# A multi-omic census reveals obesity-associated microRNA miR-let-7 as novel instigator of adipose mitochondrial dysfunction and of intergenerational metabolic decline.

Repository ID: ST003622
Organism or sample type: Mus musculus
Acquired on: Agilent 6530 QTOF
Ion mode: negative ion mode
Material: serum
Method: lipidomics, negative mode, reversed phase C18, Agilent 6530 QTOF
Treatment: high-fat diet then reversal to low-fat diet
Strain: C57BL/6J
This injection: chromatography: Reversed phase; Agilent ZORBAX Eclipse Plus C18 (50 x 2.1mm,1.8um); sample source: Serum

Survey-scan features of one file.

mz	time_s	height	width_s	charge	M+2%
884.562	289	1.7e3	8	-	-
655.523	289	1.6e3	10	-	-
431.173	289	1.5e3	10	-	-
210.038	289	1.5e3	10	-	-
146.979	289	1.5e3	7	-	-
425.259	289	1.4e3	5	-	-
913.716	289	1.4e3	3	-	-
533.374	289	1.4e3	6	-	-
202.030	289	1.3e3	5	-	-
110.975	289	1.2e3	6	-	-
321.004	289	1.2e3	9	-	-
421.161	290	3.3e3	4	-	-
297.084	290	3.0e3	8	-	-
335.033	290	3.0e3	9	-	-
373.009	290	2.9e3	8	-	-
551.030	290	2.6e3	7	-	-
365.030	290	2.2e3	9	-	-
347.147	290	2.2e3	10	-	-
446.370	290	2.2e3	10	1	-
297.149	290	2.1e3	6	-	-
401.230	290	2.0e3	7	-	-
539.371	290	1.8e3	6	-	-
502.377	290	1.8e3	6	-	-
197.961	290	1.8e3	12	-	-
283.108	290	1.7e3	4	-	-
529.294	290	1.6e3	4	-	-
169.013	290	1.6e3	8	-	-
363.321	290	1.6e3	6	-	-
156.027	290	1.4e3	4	-	-
329.016	290	1.4e3	9	-	-
765.545	290	1.4e3	15	-	-
481.170	290	1.4e3	8	-	-
403.120	290	1.3e3	8	-	-
776.559	290	1.2e3	12	-	-
221.071	290	1.2e3	6	-	-
157.079	290	1.2e3	3	-	-
297.247	290	1.1e3	8	-	-
834.574	290	1.1e3	4	-	-
278.087	290	1.1e3	4	-	-
296.095	290	1.1e3	4	-	-
1440.858	290	1.1e3	5	1	-
501.375	290	3.3e3	6	-	-
482.149	290	3.3e3	7	-	-
763.586	290	3.1e3	6	-	-
456.993	290	2.8e3	8	-	-
160.060	290	2.7e3	8	-	-
359.186	290	2.6e3	8	-	-
373.199	290	2.6e3	7	-	-
339.199	290	2.5e3	8	-	-
441.251	290	2.5e3	9	-	-
176.055	290	2.3e3	6	-	-
483.138	290	2.2e3	6	-	-
161.045	290	2.2e3	9	-	-
388.028	290	1.9e3	5	-	-
382.134	290	1.9e3	6	-	-
447.032	290	1.8e3	10	3	-
792.538	290	1.7e3	7	-	-
223.136	290	1.6e3	3	-	-
621.000	290	1.6e3	10	-	-
292.030	290	1.6e3	7	-	-
203.026	290	1.5e3	10	-	-
415.298	290	1.4e3	3	-	-
417.328	290	1.4e3	9	-	-
493.371	290	1.2e3	5	-	-
504.374	290	1.2e3	5	-	-
104.032	290	1.2e3	6	-	-
520.907	290	1.2e3	22	-	-
869.582	290	1.2e3	5	-	-
521.381	290	1.2e3	21	-	-
349.130	290	1.1e3	4	-	-
249.152	290	1.1e3	5	-	-
538.997	291	2.8e3	8	-	-
915.635	291	2.5e3	3	1	-
128.033	291	2.4e3	6	-	-
325.307	291	1.9e3	8	-	-
186.037	291	1.8e3	11	-	-
242.064	291	1.8e3	6	-	-
545.412	291	1.7e3	3	-	-
215.035	291	1.7e3	8	-	-
855.541	291	1.6e3	6	-	-
321.212	291	1.6e3	6	-	-
359.006	291	1.3e3	6	-	-
367.001	291	1.3e3	5	-	-
361.233	291	1.2e3	4	-	-
379.122	291	1.2e3	2	-	-
738.516	291	1.2e3	5	-	-
134.044	291	1.2e3	7	-	-
703.002	291	1.2e3	4	-	-
573.389	291	1.2e3	4	-	-
529.457	291	1.1e3	23	-	-
174.002	291	3.3e3	9	-	-
150.998	291	2.6e3	13	-	-
797.538	291	2.5e3	5	1	-
499.170	291	2.4e3	14	-	-
376.177	291	1.8e3	7	-	-
365.263	291	1.8e3	18	-	-
473.279	291	1.2e3	15	-	-
430.155	291	3.1e3	12	-	-
795.537	291	2.1e3	5	-	-
417.035	291	1.1e3	10	-	-
845.577	291	1.1e3	3	-	-
1051.576	292	1.3e3	6	-	-
579.419	292	1.7e3	9	-	-
821.539	292	1.2e3	11	-	-
672.521	293	2.3e3	6	1	-
1002.567	293	1.7e3	13	1	-
280.105	293	1.2e3	4	-	-
235.129	293	1.1e3	7	-	-
225.005	293	2.8e3	6	-	-
850.562	293	1.9e3	11	1	-
979.573	294	1.2e3	6	-	-
844.551	294	1.1e3	7	-	-
954.566	295	3.1e3	7	1	-
818.501	295	2.0e3	3	1	-
948.553	295	1.3e3	3	-	-
826.560	295	2.6e3	8	1	-
1036.568	295	1.4e3	4	1	-
212.098	295	1.4e3	9	-	-
579.407	295	1.3e3	9	-	-
219.006	295	1.2e3	5	-	-
121.030	296	1.6e3	27	-	-
415.303	296	1.5e3	67	-	-
762.559	296	1.3e3	9	-	-
1086.582	296	1.1e3	10	1	-
1004.581	297	2.5e3	8	1	-
269.088	297	1.7e3	7	-	-
575.429	297	1.6e3	4	-	-
138.019	297	1.2e3	21	-	-
780.559	297	2.1e3	9	1	-
353.210	297	1.6e3	4	-	-
641.513	298	1.3e3	8	-	-
844.564	298	1.2e3	5	-	-
1030.559	298	1.1e3	8	-	-
744.559	298	2.6e3	9	1	-
994.578	298	2.2e3	7	-	-
983.009	299	1.4e3	103	-	-
292.021	299	1.3e3	6	-	-
197.048	299	2.3e3	20	-	-
269.092	299	1.9e3	4	-	-
995.579	300	1.5e3	6	1	-
971.580	300	2.7e3	7	1	-
253.031	300	2.0e3	9	-	-
288.006	300	1.7e3	4	-	-
1028.581	301	2.9e3	7	1	36
352.211	301	2.3e3	27	-	-
702.542	301	1.7e3	7	-	-
1052.576	301	1.4e3	15	1	37
292.028	301	1.4e3	4	-	-
1110.582	301	1.4e3	7	-	-
1022.563	301	1.4e3	8	1	-
285.180	302	1.8e3	26	-	-
439.376	302	1.8e3	19	-	-
570.507	303	2.9e3	6	1	-
227.199	303	2.3e3	18	-	-
538.481	303	1.3e3	11	-	-
241.216	303	2.1e3	26	-	-
217.122	303	1.8e3	4	-	-
254.219	303	1.8e3	6	-	-
269.244	303	1.7e3	6	-	-
579.413	303	1.3e3	4	-	-
778.554	303	1.1e3	6	-	-
225.005	304	2.3e3	8	-	-
410.311	304	1.4e3	12	-	-
155.029	304	1.1e3	4	-	-
852.574	304	2.5e3	9	1	-
874.547	304	1.1e3	5	-	-
1062.584	305	2.3e3	4	1	26
212.095	305	1.3e3	3	-	-
568.492	305	1.8e3	7	-	-
1138.568	305	1.6e3	4	1	-
761.587	305	1.5e3	10	-	-
1056.568	306	1.8e3	5	1	-
736.492	306	2.7e3	6	-	-
688.491	307	2.7e3	6	1	-
155.001	307	2.4e3	13	-	-
104.033	307	1.3e3	15	-	-
154.999	307	2.9e3	15	-	-
309.179	307	2.1e3	3	-	-
975.568	307	2.0e3	7	1	-
1656.141	307	2.0e3	5	1	58
297.082	307	1.8e3	10	-	-
186.037	307	1.7e3	39	-	-
156.026	307	1.5e3	34	-	-
579.424	307	1.5e3	9	-	-
916.579	308	1.3e3	7	1	-
135.028	308	2.3e3	10	-	-
1480.890	308	1.7e3	8	1	40
830.569	309	1.3e3	7	-	-
862.579	309	1.2e3	5	-	-
831.579	309	1.2e3	8	-	-
776.543	309	2.8e3	7	1	-
878.594	309	1.7e3	8	-	-
821.564	309	1.1e3	5	-	-
236.970	310	2.1e3	13	-	-
832.572	310	1.3e3	6	-	-
232.974	310	1.2e3	11	-	-
449.148	311	1.5e3	29	-	-
616.495	311	1.5e3	6	-	-
728.557	311	1.2e3	7	-	-
850.561	311	2.8e3	8	1	-
